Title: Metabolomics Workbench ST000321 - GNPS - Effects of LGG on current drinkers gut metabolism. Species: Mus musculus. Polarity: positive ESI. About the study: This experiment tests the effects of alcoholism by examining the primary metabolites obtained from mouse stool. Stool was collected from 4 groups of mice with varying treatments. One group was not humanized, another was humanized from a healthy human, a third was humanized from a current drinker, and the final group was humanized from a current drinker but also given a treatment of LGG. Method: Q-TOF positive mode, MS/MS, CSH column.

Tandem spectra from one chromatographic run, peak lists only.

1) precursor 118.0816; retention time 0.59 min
strong (>30%): 59.0670 58.0616 57.0548 56.0445 55.0505
medium (5-30%): 107.0281 82.0706 72.1024 72.0778 59.0469
weak (<5%): 106.8558

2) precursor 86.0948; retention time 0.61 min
strong (>30%): 56.0469 41.0352
medium (5-30%): 57.0532 56.0753 43.0553 41.0549

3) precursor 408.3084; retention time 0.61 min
strong (>30%): 355.2589
medium (5-30%): 383.8890 373.2963 354.2460 327.2332 316.1113 299.2028 262.1035 261.1829 259.1655 246.0985 227.1853 195.0885 147.1066 107.0791 93.0607 86.0914 83.0819

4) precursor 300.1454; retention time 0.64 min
strong (>30%): 300.1425 106.0632
medium (5-30%): 282.0486 224.0733 223.0628 219.0975 179.0334 147.0311 135.0860 98.0603 93.0532 87.0629 82.0603 79.0498
weak (<5%): 282.1306 282.0905 256.0997 106.1101

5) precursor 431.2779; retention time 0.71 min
strong (>30%): 431.2814 220.1256 149.0522 128.0685
medium (5-30%): 419.0151 413.2233 374.7434 368.1566 353.2471 349.9734 312.1610 275.1285 271.2028 260.2287 177.0931 173.1199 126.0866 125.0889

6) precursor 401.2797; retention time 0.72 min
strong (>30%): 401.2747 163.1127 133.0848
medium (5-30%): 279.1404 225.1118 183.0742 175.1076 121.0679 99.8825 89.0548 60.0777
weak (<5%): 353.8551 341.1609 313.1570 300.1507 286.7231 201.7624 199.1170

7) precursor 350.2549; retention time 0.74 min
strong (>30%): 115.0932 89.0427 87.0638
medium (5-30%): 304.0938 171.1570 171.1183 143.0972 140.0015 117.0637 115.1400 115.0528 69.0475 68.0531 61.0091 59.0327 56.0496
weak (<5%): 333.2942 154.8236

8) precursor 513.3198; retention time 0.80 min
strong (>30%): 513.3163
medium (5-30%): 495.3004 469.2812 327.1864 173.0948
weak (<5%): 509.4234 495.1941 495.1188 473.3404 469.3427 467.0749 429.0406 420.6581 396.4880 380.1914 335.2145 278.8510 145.0965

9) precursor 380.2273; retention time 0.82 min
strong (>30%): 203.1036 177.0872 175.1033 151.0743 147.9988 129.0748 92.0537 59.0631
medium (5-30%): 327.2571 261.1781 230.1575 205.1123 188.1012 182.1435 151.1461 139.1093 107.0804 98.0628

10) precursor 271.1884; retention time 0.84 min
strong (>30%): 269.0213 226.7365 145.0975 142.8843 110.0620 97.8891 84.0831 52.0634

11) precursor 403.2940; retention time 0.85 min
strong (>30%): 403.2926 331.1295 259.1094 180.0851 175.0718 151.0740
medium (5-30%): 386.2581 367.2450 350.2992 331.2278 287.1918 268.1364 248.7226 199.1088 161.0638 157.0757 133.0951 114.0872

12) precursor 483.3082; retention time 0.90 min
strong (>30%): 483.3043
medium (5-30%): 465.2765 449.1032 447.2880 421.3266 333.2206 309.1332 277.1713 42.0339
weak (<5%): 371.3067 348.2866 333.2598 327.9962 240.8045 223.8300 209.0934 93.0463 62.9765

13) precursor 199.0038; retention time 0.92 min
strong (>30%): 130.9677 62.9278
medium (5-30%): 172.0753 131.9648 131.0367 131.0089
weak (<5%): 179.1684 132.1493 132.0233 124.0690

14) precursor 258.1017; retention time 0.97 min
strong (>30%): 258.0996 186.0588 106.0928 106.0654 80.0483
medium (5-30%): 245.9210 240.1806 240.0776 239.8320 222.0719 213.1063 208.7850 132.9689 101.8963 93.0557 85.9666 55.0637 55.0521

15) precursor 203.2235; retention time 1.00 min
strong (>30%): 130.0906 116.0470 98.0937 80.0551 70.0739 58.0674
medium (5-30%): 163.0918 150.1580 149.1308 134.0949 112.1081 106.9556 99.9341 98.1275 80.0946 70.0996 62.9719

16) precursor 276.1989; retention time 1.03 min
strong (>30%): 115.0884 87.0605
medium (5-30%): 238.8296 234.1568 194.2432 191.0542 171.0441 169.8518 125.1167 117.0688 87.0897 49.9949

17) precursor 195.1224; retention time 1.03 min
strong (>30%): 116.9651 114.9450 107.0497 83.0627
medium (5-30%): 116.9963 57.0249 45.0488 45.0354

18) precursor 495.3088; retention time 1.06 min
strong (>30%): 495.3024
medium (5-30%): 477.1978 411.3303 411.2639 395.2195 346.8011 327.1884 266.2693 203.0950
weak (<5%): 462.4075 366.8161 327.2431 272.1398 261.1358 237.1512 236.1297 206.9907 44.0312

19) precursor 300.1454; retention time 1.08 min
strong (>30%): 300.1409 106.0661
medium (5-30%): 282.1293 270.0965 208.0628 108.0871 93.0568 90.9660 89.0564 59.0636
weak (<5%): 165.0336 147.0311 133.0914 123.9909 121.0863 94.0640 90.0508 87.0562

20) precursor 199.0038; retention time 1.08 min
strong (>30%): 130.9661 62.9298
medium (5-30%): 181.1103 121.0734 120.0833 98.0790
weak (<5%): 181.1578 169.9397 167.0638 131.1207 131.0746 131.0398 121.1061 70.0952 70.0684

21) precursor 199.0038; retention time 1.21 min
strong (>30%): 130.9665 62.9294
medium (5-30%): 181.1177 154.0602 132.8495 131.0230 86.0643
weak (<5%): 181.1710 159.8813 144.8130 86.0918 76.9849 72.9079 62.9680 48.0406

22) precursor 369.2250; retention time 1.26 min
strong (>30%): 369.2228
medium (5-30%): 362.8612 348.1346 335.8040 316.9714 273.2869 270.0882 259.2478 234.7461 126.8742 118.9484 104.1348 101.0398 73.0885

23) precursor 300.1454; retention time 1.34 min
strong (>30%): 300.1466 106.0662
medium (5-30%): 282.1362 186.2167 57.0727 45.0299
weak (<5%): 298.1365 236.0993 232.8199 106.1266 105.8947 102.8783 80.1078 80.0730 80.0483 45.0541 43.0155

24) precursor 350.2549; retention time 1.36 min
strong (>30%): 171.1235 115.0922 87.0613 61.0090
medium (5-30%): 313.1417 144.1275 124.1064 118.8525 115.1451 115.0594 61.0847 61.0389 59.0552 59.0331
weak (<5%): 165.2066 160.9778 66.9340

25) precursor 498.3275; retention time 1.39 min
strong (>30%): 498.3279
medium (5-30%): 491.4319 329.2445 229.1407 120.0795 45.0344
weak (<5%): 495.2831 483.5040 456.1785 421.7547 329.2983 229.1702 208.0244 175.8785 159.0923 121.0621 95.0814 61.0670

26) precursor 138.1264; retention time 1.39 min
strong (>30%): 121.1289 121.0998 108.0832 103.0518 95.0712
medium (5-30%): 127.8662 122.8883 96.0825 67.0612 52.9455 52.9246

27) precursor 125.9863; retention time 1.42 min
strong (>30%): 40.9692
medium (5-30%): 84.9694 67.0370

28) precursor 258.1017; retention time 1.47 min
strong (>30%): 106.0620
medium (5-30%): 240.1006 186.0625 151.0299 131.0770 71.0478 58.0627
weak (<5%): 240.7942 224.0535 215.1679 186.1712 186.1359 151.1994 151.0661 140.9333

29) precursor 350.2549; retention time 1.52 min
strong (>30%): 308.0574 171.1213 143.0865 117.0680 115.0933 115.0560 87.0573
medium (5-30%): 335.7404 309.1018 250.2010 249.0393 235.1508 226.1886 209.0928 158.1934 90.0126

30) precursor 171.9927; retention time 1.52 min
strong (>30%): 130.9638 62.9286
medium (5-30%): 130.9959 114.9346 63.0200 53.0787 53.0408 43.0230
weak (<5%): 131.0638 66.0111 63.9767 46.9478

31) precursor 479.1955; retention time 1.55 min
strong (>30%): 273.0312 211.1040 147.0245 127.0148 117.0070
medium (5-30%): 419.1440 414.2971 382.2408 243.0215 241.1902 227.0680 223.0519 207.0561 206.9853 195.0392 179.0463 117.0439 83.0518

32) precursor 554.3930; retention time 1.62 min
strong (>30%): 496.3411 184.0708 104.1070
medium (5-30%): 548.9493 496.4618 478.3293 437.2055 377.9075 282.2450 258.0748 133.0810 86.0900
weak (<5%): 510.3014 442.3364 337.7230 184.2329 50.0561 40.9099

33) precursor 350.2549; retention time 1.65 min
strong (>30%): 272.1671 157.0940 115.0954 115.0550 89.0447 87.0624
medium (5-30%): 306.1941 300.3633 285.8019 227.1965 182.1911 171.1265 154.9455 143.0945 125.1398 117.0816 89.0889 56.0473

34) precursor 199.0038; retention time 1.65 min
strong (>30%): 130.9658 62.9294
medium (5-30%): 111.0795
weak (<5%): 173.9418 131.1410 131.0710

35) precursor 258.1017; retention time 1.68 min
strong (>30%): 106.0641 55.0526
medium (5-30%): 189.9124 151.0502 149.0812 133.0110 107.0797 105.1460
weak (<5%): 213.0243 124.0304 119.1535 77.9199 69.9080 60.8968

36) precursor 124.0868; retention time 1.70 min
strong (>30%): 124.0887 83.0610 42.0347
medium (5-30%): 109.0450 42.0539

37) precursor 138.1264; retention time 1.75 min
strong (>30%): 121.0978 105.0688 93.0669 53.0424 44.0502 43.0476 41.0373
medium (5-30%): 108.0752 96.0515 79.0531 77.0351 44.0654

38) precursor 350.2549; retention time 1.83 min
strong (>30%): 117.0684 115.0909 87.0625 56.0484
medium (5-30%): 274.7328 200.1447 189.1131 171.1218 143.0955 118.0456 117.1257 115.1420 115.0596 105.0389 87.1048 61.0072 56.0624 45.0372

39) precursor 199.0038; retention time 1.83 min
strong (>30%): 130.9678 62.9284
medium (5-30%): 177.9277 154.1243 131.0353 106.0615 67.0565 45.0355
weak (<5%): 182.9979 153.0553 141.1152 134.1453 108.9791 57.9354 57.0487 45.0509

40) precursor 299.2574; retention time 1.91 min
strong (>30%): 195.1031 123.1146 73.0783 73.0618 71.0843 67.0556 57.0687 55.0535
medium (5-30%): 243.1642 186.0742 175.1079 150.9106 105.9132 95.0992 95.0741 89.9098 81.0737 67.0821

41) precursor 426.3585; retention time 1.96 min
strong (>30%): 85.0291
medium (5-30%): 312.9165 57.0371
weak (<5%): 383.4565 382.4223 350.2484 330.8863 317.3915 315.0226 258.2644 251.8841 247.2518 240.1635 224.0498 146.0257 133.9384 106.9261 85.1091

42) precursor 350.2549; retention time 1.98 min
strong (>30%): 115.0931 87.0626
medium (5-30%): 338.2937 328.0069 247.1391 199.1008 171.1217 169.9509 165.0791 143.0840 117.0738 115.1237 115.0585 101.0663 87.1169 71.0864 60.0328 59.0321

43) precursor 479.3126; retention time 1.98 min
strong (>30%): 479.3175
medium (5-30%): 395.2566 327.1730 262.9128 184.0965
weak (<5%): 461.2888 438.7803 415.0275 395.3098 339.1493 321.9415 312.7731 275.1136 263.0258 262.9811 190.9588 180.9886 75.0021

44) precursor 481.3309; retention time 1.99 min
strong (>30%): 317.2482 270.2481 185.0512 180.1634 133.0833
medium (5-30%): 437.9264 420.8885 415.1980 384.3789 378.2101 317.2907 259.1349 233.9813 233.2175 185.0821 184.9821 124.9985

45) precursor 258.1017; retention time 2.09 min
strong (>30%): 106.0653
medium (5-30%): 258.0980 197.0955 186.0928 186.0560 134.0661
weak (<5%): 222.0562 181.0737 151.8791 134.0913 132.0100 93.0677 43.0232

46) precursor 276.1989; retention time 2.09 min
strong (>30%): 70.0298
medium (5-30%): 274.6943 233.1913 226.1236 171.1270 153.8441 143.9114 131.9053 118.0225 87.0648 62.0506 59.0295 58.0740

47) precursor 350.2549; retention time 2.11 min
strong (>30%): 171.1191 143.0909 115.0967 89.0551
medium (5-30%): 233.9901 197.0853 133.1069 115.1310 115.0592 88.1058 87.0568 60.0798 59.0275 56.0749 56.0488 43.0557
weak (<5%): 300.3726 171.1651

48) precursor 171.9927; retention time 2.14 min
strong (>30%): 130.9680 71.0650 62.9307 59.0476
medium (5-30%): 137.1080 131.0075 122.0367 118.0092 109.0555 62.9774 58.0710

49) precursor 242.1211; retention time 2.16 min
strong (>30%): 106.0631
medium (5-30%): 242.1189 178.0793 108.0810 91.0532
weak (<5%): 214.0883 205.1386 146.0956 146.0572 133.1581 107.1037 107.0671 106.9987 106.1252 93.0529 91.1001 52.9139 43.0189

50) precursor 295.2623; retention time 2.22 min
strong (>30%): 295.2633 179.0632 71.0868
medium (5-30%): 283.8704 277.2327 249.2382 211.1519 135.0811 130.9967 110.8521

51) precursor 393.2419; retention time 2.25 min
strong (>30%): 219.0872 137.1063 91.0566
medium (5-30%): 385.8893 379.2383 348.1932 338.9482 286.0340 266.9904 253.2799 220.1512 207.1145 192.9885 102.9136 58.9538 49.9426

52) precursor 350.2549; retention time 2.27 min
strong (>30%): 115.0927 87.0623
medium (5-30%): 240.7964 171.1138 143.0865 117.0752 116.0874 86.0578 69.0425 40.9159
weak (<5%): 283.2803 254.7243 242.0185 241.8565 143.0567 125.9632 87.9529 59.0340

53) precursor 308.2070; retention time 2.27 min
strong (>30%): 129.0679 73.0461
medium (5-30%): 274.2942 151.1510 117.0683 115.0880 73.0865 59.0335
weak (<5%): 222.0212 133.1279 129.1528

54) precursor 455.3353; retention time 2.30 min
strong (>30%): 455.3331 115.0331 59.0587
medium (5-30%): 363.2693 347.4256 293.1588 188.9164 71.0459 46.0387
weak (<5%): 424.7440 391.4454 250.8544 239.7536 186.9086 89.0235 79.0802 78.9525 45.0431

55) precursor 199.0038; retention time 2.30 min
strong (>30%): 130.9658
medium (5-30%): 181.1054 125.9394 71.0468 70.0666 62.9285
weak (<5%): 131.0459 70.0839 62.9554 41.0372

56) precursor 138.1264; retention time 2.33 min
strong (>30%): 81.0683 42.0355
medium (5-30%): 122.1145 105.0453 94.0633 91.0567 81.0910 78.9120 69.0678 69.0487 43.0721 42.0603

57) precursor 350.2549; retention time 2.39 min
strong (>30%): 115.0928 87.0604
medium (5-30%): 333.2895 317.7110 277.6918 171.1240 143.1641 143.0897 117.0988 117.0716 116.9234 116.0965 83.8730 77.0030 63.0519 56.0688 56.0466 45.0331

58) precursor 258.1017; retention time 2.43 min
strong (>30%): 186.0629 106.0675
medium (5-30%): 258.0994 240.0848 199.1136 194.0341 186.1635 150.0323 125.9328 119.0103 106.1135 105.9071 93.0581 57.0639 49.0781
weak (<5%): 240.1374 180.1160 106.1366

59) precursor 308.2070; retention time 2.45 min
strong (>30%): 115.0910 89.0423 87.0225 73.0454
medium (5-30%): 258.7199 249.1283 220.0815 200.2130 188.0475 143.0893 129.0804 117.0801 115.1267 73.0876 61.0225

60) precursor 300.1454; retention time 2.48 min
strong (>30%): 106.0643
medium (5-30%): 243.1187 237.0941 208.0904 208.0603 168.0431 165.0406 93.0587 89.0617
weak (<5%): 282.1536 270.1062 252.8418 168.0825 165.1241 123.1237 106.1431 86.9347 71.0851

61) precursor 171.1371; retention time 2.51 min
strong (>30%): 101.0600 74.0293
medium (5-30%): 169.2139 169.0898 156.0564 116.1137 99.0455 88.0241 73.0503 73.0310 57.0780 43.0594

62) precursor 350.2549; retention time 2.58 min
strong (>30%): 309.0768 171.1152 115.0920 87.0628
medium (5-30%): 315.0421 312.7432 275.7859 230.8551 215.1934 211.0434 205.1292 176.1484 167.8527 117.1001 117.0689 116.0952 115.0642 59.0336

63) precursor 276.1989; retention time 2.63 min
strong (>30%): 135.0957 91.0489 89.0429 87.0625 59.0335
medium (5-30%): 269.1913 202.1925 171.1499 171.1172 156.9176 135.1255 115.0958 90.9745 87.0959

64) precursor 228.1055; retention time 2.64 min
strong (>30%): 186.0530 168.0531 106.0674
medium (5-30%): 204.1986 185.9364 171.1520 171.1194 169.1266 150.0299 121.0295 108.0765 95.0887 93.8958 93.0517

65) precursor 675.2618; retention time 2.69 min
strong (>30%): 675.2652
medium (5-30%): 587.6797 581.2638 503.8126 479.4345 212.0826 128.0444
weak (<5%): 638.8623 479.0995 455.4575 455.4071 423.3497 398.2407 388.1725 315.7054 240.1458 171.9398 147.1175

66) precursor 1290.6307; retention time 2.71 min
strong (>30%): 654.3840 654.3272 637.2938
medium (5-30%): 1032.6653 970.2706 733.8169 732.5423 722.4111 697.6917 637.3914 633.9672 631.2053 499.5079 388.7679 373.7921 187.9393 164.8514 48.9474

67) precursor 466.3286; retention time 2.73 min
strong (>30%): 312.3258 294.3139 44.0506
medium (5-30%): 466.3312 448.3141 392.2948
weak (<5%): 392.3629 295.8994 155.0056

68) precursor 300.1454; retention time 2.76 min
strong (>30%): 106.0658
medium (5-30%): 282.1327 227.1426 208.0677 93.0556 87.0579
weak (<5%): 294.9319 227.1788 222.1844 172.9955 168.0532 126.1246 106.1190 91.0625 90.9773 46.9314

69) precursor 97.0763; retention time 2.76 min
strong (>30%): 97.0743 56.0509 42.0310
medium (5-30%): 82.0695 82.0488 56.0790

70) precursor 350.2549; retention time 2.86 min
strong (>30%): 115.0941
medium (5-30%): 195.0398 171.1175 163.1068 143.0882 117.0755 89.0555 87.0619 56.0473
weak (<5%): 331.3255 296.9557 172.1162 171.1747 136.1646 115.0649 87.0939 86.0661 56.0691

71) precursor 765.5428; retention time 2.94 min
strong (>30%): 765.5381
medium (5-30%): 57.9224
weak (<5%): 748.1232 708.2916 697.0729 697.0072 662.0000 632.2852 630.1188 538.8455 422.8286 420.6942 411.2207 340.1895 279.1601 223.8548 156.8317 52.9998

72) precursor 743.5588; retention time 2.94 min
strong (>30%): 743.5557
medium (5-30%): 697.4733 441.2665 330.0486 199.0935 178.1347 115.0718 73.0678
weak (<5%): 738.8550 603.0109 596.3487 555.9940 555.1953 545.1431 475.7565 406.4323 190.0797 71.0973

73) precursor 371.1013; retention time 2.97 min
strong (>30%): 265.0159 133.0118 81.0678 73.0491 59.0570 55.0226 49.0451 45.0302
medium (5-30%): 281.0527 266.9926 265.0582 207.0321 147.0615 89.0890 81.1095 59.0776 50.9295 45.0510

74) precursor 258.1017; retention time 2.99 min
strong (>30%): 258.0988 186.0598 106.0659
medium (5-30%): 234.0448 227.9235 194.0470 186.2107 168.0395 133.0055 111.0397 93.0746 93.0568 55.0515 52.9720
